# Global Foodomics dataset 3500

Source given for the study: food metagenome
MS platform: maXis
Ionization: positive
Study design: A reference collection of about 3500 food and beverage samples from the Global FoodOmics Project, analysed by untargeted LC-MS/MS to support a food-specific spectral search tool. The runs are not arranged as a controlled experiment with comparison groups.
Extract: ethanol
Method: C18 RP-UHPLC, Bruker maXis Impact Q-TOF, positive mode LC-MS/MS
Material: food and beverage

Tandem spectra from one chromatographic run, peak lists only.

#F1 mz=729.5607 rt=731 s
mz <- c(184.0745, 321.2420, 409.3302, 449.3286, 641.5159, 685.4354, 686.4315, 687.4388, 727.5501, 729.5640)
intensity <- c(2822, 735, 772, 526, 637, 3118, 1631, 682, 2120, 10000)

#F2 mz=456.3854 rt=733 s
mz <- c(190.0870, 191.0873, 456.3855)
intensity <- c(3816, 367, 10000)

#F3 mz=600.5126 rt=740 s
mz <- c(127.1135, 183.1727, 355.2851, 383.3155, 384.3170, 405.2972, 411.3502, 439.3774, 461.3589, 467.4073)
intensity <- c(1703, 1677, 2396, 10000, 1686, 2622, 1152, 5986, 1077, 2421)

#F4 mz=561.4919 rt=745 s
mz <- c(245.2251, 282.2789, 283.2833, 300.2903, 308.2940, 309.2982, 326.3068, 558.4918, 559.3920, 559.5146)
intensity <- c(611, 10000, 1625, 3005, 8735, 1868, 1547, 682, 664, 771)

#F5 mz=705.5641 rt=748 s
mz <- c(237.1484, 447.3096, 449.3321, 475.3430, 501.0098, 503.3731, 505.3871, 703.5491, 705.5602)
intensity <- c(659, 464, 436, 692, 365, 905, 493, 10000, 7432)

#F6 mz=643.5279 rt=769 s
mz <- c(339.2900, 643.5306)
intensity <- c(528, 10000)

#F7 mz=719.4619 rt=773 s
mz <- c(120.9679, 439.2154, 599.5041, 600.5072, 601.5106, 621.4878, 622.4877, 623.4938, 717.5700, 719.4646)
intensity <- c(2795, 703, 7441, 3210, 818, 10000, 4595, 765, 1541, 4653)

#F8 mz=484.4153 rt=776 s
mz <- c(218.1181, 219.1228, 481.2700, 484.4159)
intensity <- c(1807, 378, 162, 10000)

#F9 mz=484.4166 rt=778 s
mz <- c(218.1173, 219.1225, 481.4515, 484.4159)
intensity <- c(2377, 379, 226, 10000)

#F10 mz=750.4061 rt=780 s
mz <- c(184.0719, 693.3533, 709.2230, 709.3809, 710.3846, 711.3798, 712.3835, 713.3827, 747.5861, 748.5886)
intensity <- c(325, 167, 184, 10000, 5239, 4839, 1730, 439, 346, 361)

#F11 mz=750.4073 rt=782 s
mz <- c(184.0712, 599.5048, 693.3621, 709.3831, 710.3832, 711.3789, 712.3815, 713.3799, 747.5753)
intensity <- c(437, 194, 215, 10000, 4421, 5200, 2068, 419, 358)
